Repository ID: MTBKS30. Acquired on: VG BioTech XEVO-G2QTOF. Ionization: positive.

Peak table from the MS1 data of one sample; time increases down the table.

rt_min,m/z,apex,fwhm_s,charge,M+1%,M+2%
8.60,149.933,2.0e2,5,-,-,-
8.61,130.050,1.7e2,1,-,-,-
8.61,140.996,1.8e2,1,-,-,-
8.61,147.929,1.7e2,2,-,-,-
8.61,102.035,1.8e2,2,-,-,-
8.61,178.991,1.6e2,2,-,-,-
8.62,91.007,1.4e2,1,-,-,-
8.63,158.001,1.8e2,4,-,-,-
8.63,106.086,1.4e2,3,-,-,-
8.63,293.209,1.3e2,3,-,-,-
8.63,149.937,1.2e2,3,-,-,-
8.63,112.522,2.6e2,4,-,-,-
8.63,147.934,2.2e2,2,-,-,-
8.63,149.929,1.8e2,5,-,-,-
8.63,335.201,1.4e2,3,-,-,-
8.63,199.171,2.0e2,3,-,-,-
8.64,165.982,1.6e2,4,-,-,-
8.66,163.038,3.0e2,4,-,-,-
8.66,186.983,2.5e2,3,-,-,-
8.66,111.526,2.3e2,3,-,-,-
8.66,171.153,1.9e2,2,-,-,-
8.66,353.093,1.2e2,2,-,-,-
8.67,130.050,1.7e2,4,-,-,-
8.67,140.992,1.6e2,6,-,-,-
8.67,128.950,1.3e2,4,-,-,-
8.68,297.242,2.8e2,4,-,-,-
8.68,186.981,3.2e2,2,-,-,-
8.68,91.506,2.1e2,3,-,-,-
8.68,148.060,1.4e2,3,-,-,-
8.68,227.202,1.8e2,2,-,-,-
8.69,165.985,1.5e2,3,-,-,-
8.69,182.965,1.8e2,1,-,-,-
8.70,110.021,3.5e2,2,-,-,-
8.70,195.994,1.5e2,6,-,-,-
8.70,171.150,1.3e2,2,-,-,-
8.70,158.959,2.1e2,2,-,-,-
8.70,115.964,1.9e2,2,-,-,-
8.70,213.183,1.6e2,1,-,-,-
8.70,131.533,1.4e2,2,-,-,-
8.70,188.964,1.2e2,2,-,-,-
8.71,149.931,2.1e2,5,-,-,-
8.71,297.236,2.0e2,2,-,-,-
8.72,182.961,1.5e2,2,-,-,-
8.72,227.204,1.2e2,1,-,-,-
8.72,109.521,1.3e2,2,-,-,-
8.73,190.958,2.4e2,9,-,-,-
8.73,131.536,1.5e2,2,-,-,-
8.74,186.954,1.7e2,3,-,-,-
8.74,281.248,2.2e2,2,-,-,-
8.74,90.509,1.9e2,2,-,-,-
8.74,227.198,2.0e2,3,-,-,-
8.74,156.991,2.0e2,2,-,-,-
8.75,102.034,1.8e2,1,-,-,-
8.75,182.963,1.7e2,4,-,-,-
8.76,99.512,1.9e2,2,-,-,-
8.76,110.019,2.7e2,2,-,-,-
8.76,169.978,1.4e2,2,-,-,-
8.76,113.017,3.7e2,1,-,-,-
8.76,186.987,1.5e2,2,-,-,-
8.76,182.985,1.4e2,2,-,-,-
8.77,158.960,3.8e2,2,-,-,-
8.77,297.242,1.5e2,3,-,-,-
8.77,280.236,1.4e2,2,-,-,-
8.77,279.229,2.9e2,4,-,-,-
8.77,163.039,2.3e2,5,-,-,-
8.78,132.530,1.2e2,2,-,-,-
8.78,160.979,1.2e2,1,-,-,-
8.78,284.911,1.6e2,2,-,-,-
8.78,171.147,1.4e2,1,-,-,-
8.78,143.956,1.3e2,2,-,-,-
8.78,186.982,3.1e2,3,-,-,-
8.78,153.126,1.5e2,1,-,-,-
8.79,186.978,2.5e2,3,-,-,-
8.79,130.049,1.8e2,4,-,-,-
8.79,227.203,1.4e2,2,-,-,-
8.79,148.060,1.4e2,9,-,-,-
8.80,113.020,1.9e2,3,-,-,-
8.80,149.932,1.8e2,1,-,-,-
8.80,156.990,2.4e2,3,-,-,-
8.81,279.233,2.9e2,4,-,-,-
8.81,91.504,2.3e2,7,-,-,-
8.81,223.063,1.9e2,1,-,-,-
8.81,213.184,1.2e2,7,-,-,-
8.81,182.985,1.3e2,3,-,-,-
8.82,281.248,1.9e2,4,-,-,-
8.84,223.989,2.4e2,2,-,-,-
8.84,195.994,1.7e2,3,-,-,-
8.84,83.062,1.3e2,4,-,-,-
8.85,186.982,4.1e2,5,-,-,-
8.85,158.960,3.3e2,4,-,-,-
8.85,141.983,3.1e2,1,-,-,-
8.86,147.932,1.8e2,6,-,-,-
8.86,140.995,3.3e2,2,-,-,-
8.86,251.142,1.8e2,3,-,-,-
8.86,281.243,1.3e2,3,-,-,-
8.86,149.929,2.4e2,1,-,-,-
8.86,153.130,1.5e2,2,-,-,-
8.87,279.230,3.6e2,2,-,-,-
8.87,113.013,2.1e2,2,-,-,-
8.87,335.194,1.3e2,4,-,-,-
